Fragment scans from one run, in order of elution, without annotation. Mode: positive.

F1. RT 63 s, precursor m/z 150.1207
Ion m/z	Height
98.978	17
110.973	13
116.933	14
119.082	13
120.079	25
121.075	14
134.095	100
134.943	12
135.102	81
136.106	22

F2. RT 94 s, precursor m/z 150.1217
Ion m/z	Height
73.981	6
77.060	18
102.969	14
104.048	14
107.072	13
117.067	15
120.082	17
134.095	34
135.103	100
136.108	14

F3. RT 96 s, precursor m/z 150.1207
Ion m/z	Height
98.974	9
104.012	27
105.060	9
116.938	11
118.063	15
120.080	16
134.095	51
134.943	11
135.104	100
136.107	26

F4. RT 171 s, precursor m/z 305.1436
Ion m/z	Height
121.065	72
169.944	93
170.087	91
171.030	79
184.932	72
190.987	90
222.938	72
240.135	73
245.070	100
267.100	78

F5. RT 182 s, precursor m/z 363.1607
Ion m/z	Height
133.065	16
137.059	17
144.913	16
173.009	23
193.085	100
194.085	28
195.097	16
208.023	17
223.065	17
277.189	16

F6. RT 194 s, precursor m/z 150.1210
Ion m/z	Height
106.063	6
107.071	9
108.069	6
120.079	30
123.098	7
134.096	41
134.948	6
135.104	100
135.149	6
136.108	14

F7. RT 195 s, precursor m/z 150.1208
Ion m/z	Height
104.014	7
105.072	7
106.066	7
107.073	7
120.080	31
121.083	9
134.096	62
135.103	100
136.107	14
148.113	7

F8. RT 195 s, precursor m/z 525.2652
Ion m/z	Height
126.066	100
156.037	92
209.121	96
246.059	99
267.159	89
271.129	100
277.027	93
285.074	93
293.994	90
337.064	94

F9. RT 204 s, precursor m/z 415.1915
Ion m/z	Height
135.045	4
214.934	4
215.069	5
219.098	100
220.103	20
237.109	12
243.040	4
245.055	4
267.153	4
413.190	6

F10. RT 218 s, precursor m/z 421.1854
Ion m/z	Height
203.115	18
205.014	28
205.127	29
218.088	17
234.080	18
263.063	18
287.026	18
331.170	64
331.396	19
349.182	100

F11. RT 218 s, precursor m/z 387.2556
Ion m/z	Height
107.070	16
130.132	19
178.116	32
192.908	18
205.129	100
208.098	16
224.957	16
234.095	18
267.107	16
284.993	17

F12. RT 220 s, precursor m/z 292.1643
Ion m/z	Height
110.975	19
118.083	19
136.061	100
150.066	19
152.994	19
155.054	19
160.977	19
167.038	20
168.076	22
229.863	22

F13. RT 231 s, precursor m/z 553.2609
Ion m/z	Height
147.083	100
229.110	85
235.128	89
291.151	88
306.096	85
337.153	92
366.034	88
369.186	94
451.446	89
551.213	85

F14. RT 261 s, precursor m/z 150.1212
Ion m/z	Height
105.047	3
107.071	8
119.067	3
120.080	25
122.100	4
134.096	27
135.103	100
136.107	13
137.112	3
148.110	7

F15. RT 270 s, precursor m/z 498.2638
Ion m/z	Height
104.106	31
147.080	10
184.072	100
184.102	11
260.076	11
269.104	11
269.153	10
411.134	12
424.100	10
480.279	25

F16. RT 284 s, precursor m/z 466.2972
Ion m/z	Height
159.117	35
209.133	28
227.143	36
227.178	30
243.173	33
319.242	39
337.254	79
338.258	31
412.283	100
413.288	34

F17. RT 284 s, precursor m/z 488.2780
Ion m/z	Height
105.074	72
159.114	59
195.037	59
213.042	66
291.053	59
382.209	59
413.267	72
414.264	77
417.109	59
470.290	100

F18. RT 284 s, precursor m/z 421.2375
Ion m/z	Height
105.068	12
111.047	11
179.040	11
200.083	11
207.068	11
221.115	100
223.091	15
225.112	11
239.126	14
263.076	11

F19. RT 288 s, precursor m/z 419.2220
Ion m/z	Height
96.045	23
119.047	51
126.053	65
138.055	100
168.065	77
184.081	22
194.040	25
240.095	22
262.995	22
294.181	25

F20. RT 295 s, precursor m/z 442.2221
Ion m/z	Height
95.091	10
161.914	10
211.083	10
226.068	100
236.149	10
244.092	12
249.144	10
333.139	10
337.128	10
407.235	15

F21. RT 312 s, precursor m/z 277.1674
Ion m/z	Height
94.073	15
104.046	14
109.066	27
119.087	13
121.071	13
134.105	13
137.059	100
138.062	20
141.068	13
142.077	14

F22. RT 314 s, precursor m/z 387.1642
Ion m/z	Height
105.069	100
106.073	27
107.009	16
121.065	30
175.149	19
237.104	19
243.136	16
273.066	17
331.180	17
331.890	18

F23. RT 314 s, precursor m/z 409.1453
Ion m/z	Height
95.085	64
121.065	63
145.062	100
179.087	71
186.138	65
197.133	62
257.116	62
289.098	72
331.223	61
349.130	87

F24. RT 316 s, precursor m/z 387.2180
Ion m/z	Height
105.071	91
113.020	86
146.072	100
152.072	86
164.994	84
179.133	86
203.073	92
203.155	91
224.098	86
225.163	85

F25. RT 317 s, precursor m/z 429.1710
Ion m/z	Height
124.052	71
205.128	58
206.099	65
234.037	60
303.130	80
304.125	61
343.106	82
391.205	67
392.210	88
427.185	100

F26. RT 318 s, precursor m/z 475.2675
Ion m/z	Height
99.057	100
111.084	93
148.074	95
169.035	95
184.073	96
186.106	96
197.049	96
296.155	99
332.141	92
339.222	99

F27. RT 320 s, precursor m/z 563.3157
Ion m/z	Height
154.061	80
165.045	85
184.072	79
209.083	74
243.133	91
348.153	100
359.888	74
360.870	79
365.132	82
461.138	85

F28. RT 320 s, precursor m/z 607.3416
Ion m/z	Height
129.055	94
215.030	91
247.083	93
265.071	90
320.122	94
396.177	91
415.135	91
501.134	94
544.314	100
605.351	96

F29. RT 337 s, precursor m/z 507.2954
Ion m/z	Height
110.065	24
206.078	28
238.208	23
260.098	24
337.105	24
355.184	21
382.292	100
383.297	82
384.311	26
446.312	21

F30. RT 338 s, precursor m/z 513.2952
Ion m/z	Height
104.105	48
184.073	42
238.079	31
264.065	21
282.127	30
299.162	30
342.167	100
371.222	21
451.249	27
511.304	47

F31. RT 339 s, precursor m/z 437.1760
Ion m/z	Height
184.089	62
188.930	66
197.105	68
219.115	70
237.132	62
291.215	64
295.152	65
309.112	61
374.240	62
435.222	100

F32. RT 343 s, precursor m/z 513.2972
Ion m/z	Height
104.110	100
184.074	52
238.085	24
252.102	25
328.155	56
431.257	21
453.261	59
454.258	33
495.231	28
511.300	40

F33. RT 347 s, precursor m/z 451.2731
Ion m/z	Height
112.110	5
126.034	10
133.100	5
235.058	7
252.272	8
280.263	33
326.267	100
327.270	44
328.273	6
400.037	6

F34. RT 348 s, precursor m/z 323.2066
Ion m/z	Height
109.063	30
111.044	28
134.110	14
135.082	20
137.060	100
138.062	28
149.132	18
151.074	20
159.117	19
161.100	16

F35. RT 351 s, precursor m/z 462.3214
Ion m/z	Height
104.108	100
105.113	28
107.974	14
132.101	34
136.076	11
171.121	10
191.130	10
213.135	10
249.103	13
252.143	12

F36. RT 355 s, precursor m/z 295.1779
Ion m/z	Height
109.063	23
111.045	14
119.085	10
125.060	19
137.059	100
147.115	9
151.076	11
161.097	10
161.131	11
203.177	14

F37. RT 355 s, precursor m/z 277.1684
Ion m/z	Height
109.063	42
118.924	10
120.085	11
125.061	13
133.098	15
137.059	100
138.061	23
156.092	11
174.106	10
179.090	11

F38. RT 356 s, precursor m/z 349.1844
Ion m/z	Height
129.070	95
137.097	85
151.121	98
165.089	88
177.095	85
204.789	93
217.084	100
230.857	88
240.110	91
267.172	88

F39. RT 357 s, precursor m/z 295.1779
Ion m/z	Height
95.088	21
107.083	14
109.066	18
119.084	10
122.105	10
137.060	100
138.063	14
149.097	13
151.076	21
162.100	9

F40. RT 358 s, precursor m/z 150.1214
Ion m/z	Height
91.054	3
103.056	3
106.069	4
107.074	4
120.080	25
122.094	4
134.095	49
135.104	100
136.106	14
148.113	5

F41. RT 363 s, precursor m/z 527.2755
Ion m/z	Height
104.107	90
184.072	50
358.178	38
380.083	23
452.267	30
466.223	25
467.236	100
468.243	86
468.283	25
469.251	31

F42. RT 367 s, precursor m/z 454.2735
Ion m/z	Height
109.100	17
163.156	13
199.106	17
215.147	16
239.235	15
311.257	37
313.272	100
314.275	37
320.255	15
377.245	18

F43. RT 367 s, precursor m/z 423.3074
Ion m/z	Height
157.100	62
158.101	14
212.205	15
214.158	13
223.148	18
293.226	16
308.249	21
336.222	18
363.266	100
364.271	42

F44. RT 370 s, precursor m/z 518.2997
Ion m/z	Height
146.980	35
184.071	17
233.088	33
289.151	100
290.154	36
291.155	15
307.164	23
308.162	15
313.274	46
459.244	23

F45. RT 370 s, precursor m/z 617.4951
Ion m/z	Height
104.108	25
219.053	23
289.149	31
290.150	24
316.220	24
320.256	100
348.134	25
351.149	30
351.179	24
352.169	33

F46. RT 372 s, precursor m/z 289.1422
Ion m/z	Height
98.990	26
102.996	20
104.106	37
136.931	100
184.069	27
184.091	21
190.045	23
192.957	31
197.097	22
210.964	27

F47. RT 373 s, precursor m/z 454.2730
Ion m/z	Height
104.106	20
155.008	26
174.139	15
184.069	25
240.774	17
267.088	30
282.283	20
313.275	100
314.279	34
393.179	18

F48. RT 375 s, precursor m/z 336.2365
Ion m/z	Height
99.041	16
104.105	16
112.009	19
151.103	19
164.109	16
167.085	17
191.144	19
203.144	16
220.130	100
221.132	25

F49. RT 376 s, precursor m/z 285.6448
Ion m/z	Height
105.111	23
112.993	54
138.007	31
144.962	22
167.046	25
184.074	100
192.957	51
197.044	28
210.969	36
275.149	24

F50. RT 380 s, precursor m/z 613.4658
Ion m/z	Height
184.072	32
301.117	18
318.239	100
319.239	22
328.299	14
384.074	16
445.267	32
482.351	21
491.275	16
504.347	18

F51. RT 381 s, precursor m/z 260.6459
Ion m/z	Height
104.106	100
112.990	61
118.919	28
130.999	35
139.030	30
162.945	69
180.957	52
184.072	86
192.955	50
210.965	64

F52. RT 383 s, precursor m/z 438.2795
Ion m/z	Height
145.103	6
155.009	16
184.074	5
266.284	100
267.285	29
284.295	31
285.297	5
364.262	9
365.253	5
421.298	7

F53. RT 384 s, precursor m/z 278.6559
Ion m/z	Height
93.070	31
104.108	39
112.993	38
136.931	52
162.944	33
184.074	100
192.957	66
210.968	67
228.981	34
261.163	29

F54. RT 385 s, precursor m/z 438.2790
Ion m/z	Height
111.124	15
155.009	21
184.075	22
209.188	14
253.174	14
266.284	100
267.287	20
284.297	26
295.125	13
361.255	21

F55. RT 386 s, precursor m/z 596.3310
Ion m/z	Height
181.080	3
184.072	100
185.076	8
189.073	11
190.091	3
310.306	11
318.235	4
390.226	3
434.190	3
594.382	3

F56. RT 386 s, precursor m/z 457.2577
Ion m/z	Height
159.123	39
165.089	37
177.096	29
184.070	100
237.156	28
281.159	28
303.217	33
315.167	31
377.282	29
441.288	46

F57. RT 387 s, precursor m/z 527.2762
Ion m/z	Height
184.076	34
216.060	24
243.000	29
310.305	56
327.679	22
467.236	100
467.284	34
468.248	34
471.280	33
524.381	26

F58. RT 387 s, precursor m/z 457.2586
Ion m/z	Height
109.029	72
123.111	71
133.103	70
161.094	71
184.073	76
225.160	100
253.112	72
313.165	100
365.284	87
405.304	99

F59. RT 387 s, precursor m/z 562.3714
Ion m/z	Height
104.107	49
147.015	100
184.073	29
205.051	21
211.143	17
277.189	16
289.097	16
339.151	17
399.018	17
451.234	21

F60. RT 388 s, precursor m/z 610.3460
Ion m/z	Height
174.126	9
184.073	100
185.071	12
210.066	8
234.177	8
318.239	15
367.200	8
409.133	8
479.193	12
607.354	8

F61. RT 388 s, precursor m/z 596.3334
Ion m/z	Height
125.005	11
159.966	8
184.072	100
185.076	16
243.940	9
265.175	9
310.317	12
321.052	9
423.256	9
499.171	9

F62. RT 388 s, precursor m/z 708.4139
Ion m/z	Height
104.105	12
184.071	100
185.072	14
290.148	10
459.784	12
496.336	10
504.333	12
563.886	10
646.379	10
706.433	12

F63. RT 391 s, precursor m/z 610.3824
Ion m/z	Height
184.074	100
185.076	12
216.126	12
341.210	18
423.236	9
435.270	7
449.263	7
507.225	7
553.297	20
554.309	7

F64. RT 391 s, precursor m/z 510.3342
Ion m/z	Height
104.108	68
125.000	11
184.073	100
256.211	8
365.235	8
385.235	11
423.238	8
433.231	13
464.346	13
508.368	18

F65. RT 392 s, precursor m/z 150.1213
Ion m/z	Height
93.069	3
106.066	3
107.073	5
119.070	3
120.081	26
134.096	53
135.104	100
136.107	10
137.111	3
148.111	3

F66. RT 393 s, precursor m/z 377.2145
Ion m/z	Height
149.024	55
171.080	53
184.073	55
186.041	58
235.098	62
244.093	63
302.998	54
333.167	100
351.178	57
375.314	55

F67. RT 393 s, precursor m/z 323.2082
Ion m/z	Height
109.061	11
111.042	15
115.039	9
135.077	9
137.059	100
147.117	16
151.078	14
161.126	13
181.117	9
208.000	9

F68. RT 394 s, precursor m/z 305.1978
Ion m/z	Height
95.089	15
105.086	15
107.083	15
119.089	14
137.059	100
138.063	15
173.137	16
201.047	17
218.105	15
279.936	13

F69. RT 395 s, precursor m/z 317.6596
Ion m/z	Height
104.107	62
152.985	100
170.994	72
180.958	61
184.073	78
207.022	74
233.189	52
261.155	70
270.163	52
296.059	55

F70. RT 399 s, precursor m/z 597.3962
Ion m/z	Height
97.106	2
104.107	3
124.998	4
133.085	6
177.119	2
184.073	100
185.080	4
227.200	62
228.202	17
482.355	5

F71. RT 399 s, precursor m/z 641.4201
Ion m/z	Height
137.093	13
184.072	49
227.200	100
228.202	16
341.314	14
367.308	12
431.246	11
575.375	26
576.374	28
585.322	21

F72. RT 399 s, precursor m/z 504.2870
Ion m/z	Height
104.110	32
120.966	60
164.008	46
339.289	40
341.305	75
342.312	39
441.235	39
445.268	69
459.248	100
461.266	67

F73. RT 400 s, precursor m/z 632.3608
Ion m/z	Height
184.074	78
320.257	53
336.225	29
337.227	33
450.323	29
453.111	27
571.300	31
573.320	100
574.325	49
630.390	46

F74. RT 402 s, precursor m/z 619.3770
Ion m/z	Height
147.008	5
184.076	21
225.129	5
320.254	100
321.258	20
330.925	5
409.215	6
559.294	6
559.335	11
561.317	6

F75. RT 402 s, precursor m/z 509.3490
Ion m/z	Height
104.107	10
114.090	5
168.080	6
184.072	53
185.074	5
227.199	100
228.202	23
338.302	20
339.312	6
341.309	5

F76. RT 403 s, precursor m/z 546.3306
Ion m/z	Height
104.105	14
146.981	100
318.688	10
319.128	12
341.305	34
342.311	15
348.699	10
375.059	10
487.277	44
488.289	22

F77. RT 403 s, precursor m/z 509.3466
Ion m/z	Height
104.108	24
147.114	11
184.072	100
192.955	12
227.201	96
228.201	29
229.022	12
338.303	61
339.308	13
467.318	18

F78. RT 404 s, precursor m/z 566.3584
Ion m/z	Height
180.956	14
184.072	100
185.072	11
238.165	9
283.098	10
296.164	8
464.765	9
471.275	9
478.235	11
543.317	10

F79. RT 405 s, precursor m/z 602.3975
Ion m/z	Height
104.108	31
146.981	19
184.071	12
341.306	34
419.314	26
420.317	14
477.235	13
543.308	100
544.312	22
545.313	18

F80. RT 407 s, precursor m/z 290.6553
Ion m/z	Height
112.991	32
139.031	21
149.044	24
161.139	23
180.959	22
184.073	100
197.085	21
227.205	49
258.046	22
267.156	22

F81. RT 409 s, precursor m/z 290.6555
Ion m/z	Height
109.099	23
112.989	39
120.077	24
139.028	27
158.038	43
184.071	100
189.129	23
203.078	28
210.964	32
281.890	23

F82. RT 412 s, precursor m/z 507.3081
Ion m/z	Height
104.108	65
161.093	43
168.076	100
183.145	43
184.071	83
214.126	48
239.050	66
421.231	43
446.257	45
446.282	62

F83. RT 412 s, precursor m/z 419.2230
Ion m/z	Height
107.082	82
125.065	84
133.102	92
163.110	75
224.109	72
239.131	84
245.126	83
317.167	100
373.030	92
393.152	75

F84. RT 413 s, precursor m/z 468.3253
Ion m/z	Height
98.985	83
125.134	68
142.024	70
147.119	40
155.010	100
173.020	66
184.075	53
220.179	42
275.072	43
411.267	45

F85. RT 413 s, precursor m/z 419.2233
Ion m/z	Height
95.092	54
119.084	67
135.116	75
147.049	55
185.143	51
221.111	54
228.141	52
239.123	100
251.139	73
287.167	56

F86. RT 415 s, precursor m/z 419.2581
Ion m/z	Height
104.105	100
142.058	50
143.089	56
171.067	58
175.109	51
184.073	61
227.027	65
275.168	61
288.704	51
311.103	51

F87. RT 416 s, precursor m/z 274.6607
Ion m/z	Height
104.108	73
112.990	43
124.999	32
136.929	34
154.943	37
162.946	43
180.956	52
184.071	100
192.955	57
210.967	67

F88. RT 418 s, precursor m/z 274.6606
Ion m/z	Height
104.107	100
112.991	58
136.930	64
154.941	41
162.946	69
180.957	58
184.071	89
192.955	74
198.968	37
210.967	58

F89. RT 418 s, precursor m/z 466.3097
Ion m/z	Height
98.983	2
155.010	5
294.314	100
295.317	23
296.318	1
312.324	22
313.327	4
392.289	6
393.294	2
448.316	2

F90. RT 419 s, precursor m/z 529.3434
Ion m/z	Height
104.107	32
139.115	2
232.105	2
441.734	2
473.299	100
474.299	9
499.828	4
510.286	3
510.384	3
521.750	2

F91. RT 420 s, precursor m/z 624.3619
Ion m/z	Height
168.077	10
180.084	6
184.072	100
184.148	6
185.076	18
196.091	6
453.265	6
604.396	8
621.415	10
622.322	9

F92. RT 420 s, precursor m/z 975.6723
Ion m/z	Height
104.107	40
226.140	22
466.324	37
488.304	35
510.258	20
510.391	100
511.391	63
532.374	80
533.373	30
868.502	21

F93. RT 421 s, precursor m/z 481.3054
Ion m/z	Height
104.107	73
143.089	21
184.072	100
353.254	21
371.222	20
407.659	24
433.247	23
445.271	25
465.306	26
479.273	38

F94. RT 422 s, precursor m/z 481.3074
Ion m/z	Height
104.107	100
121.099	18
137.092	19
184.072	81
193.121	19
218.029	19
265.175	21
405.159	20
446.070	20
479.308	24

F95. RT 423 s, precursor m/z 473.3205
Ion m/z	Height
105.074	53
161.120	52
177.085	50
185.078	54
205.088	51
269.045	61
316.220	55
471.306	100
471.326	52
471.334	50

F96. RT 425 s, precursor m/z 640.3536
Ion m/z	Height
184.073	100
185.076	11
186.075	9
216.120	11
341.305	20
342.310	6
466.323	7
555.313	6
579.378	6
638.436	7

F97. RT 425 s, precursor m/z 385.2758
Ion m/z	Height
125.013	70
134.105	66
149.027	64
149.134	71
151.106	72
171.113	76
227.015	64
261.046	74
297.073	64
338.337	100

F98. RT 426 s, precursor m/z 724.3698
Ion m/z	Height
184.072	100
199.095	12
217.103	18
267.272	13
283.018	13
537.359	12
537.389	13
539.391	54
540.400	16
722.454	39

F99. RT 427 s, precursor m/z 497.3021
Ion m/z	Height
162.062	25
184.074	31
197.102	23
287.090	23
437.265	100
438.263	28
495.304	35
495.320	21
495.338	30
497.302	34

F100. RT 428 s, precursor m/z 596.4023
Ion m/z	Height
141.075	13
158.081	20
184.072	100
209.126	12
289.090	12
290.077	20
327.229	12
357.791	13
373.719	13
473.299	15

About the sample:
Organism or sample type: Acropora yongei
Mass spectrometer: maXis
Study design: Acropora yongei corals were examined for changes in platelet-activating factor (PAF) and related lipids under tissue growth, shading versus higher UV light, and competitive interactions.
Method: C18 UPLC, positive ESI, maXis Q-TOF
Material: coral tissue extract
Extract: 70% methanol
Data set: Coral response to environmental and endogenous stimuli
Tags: coral, bleaching, growth, ontogeny
MassIVE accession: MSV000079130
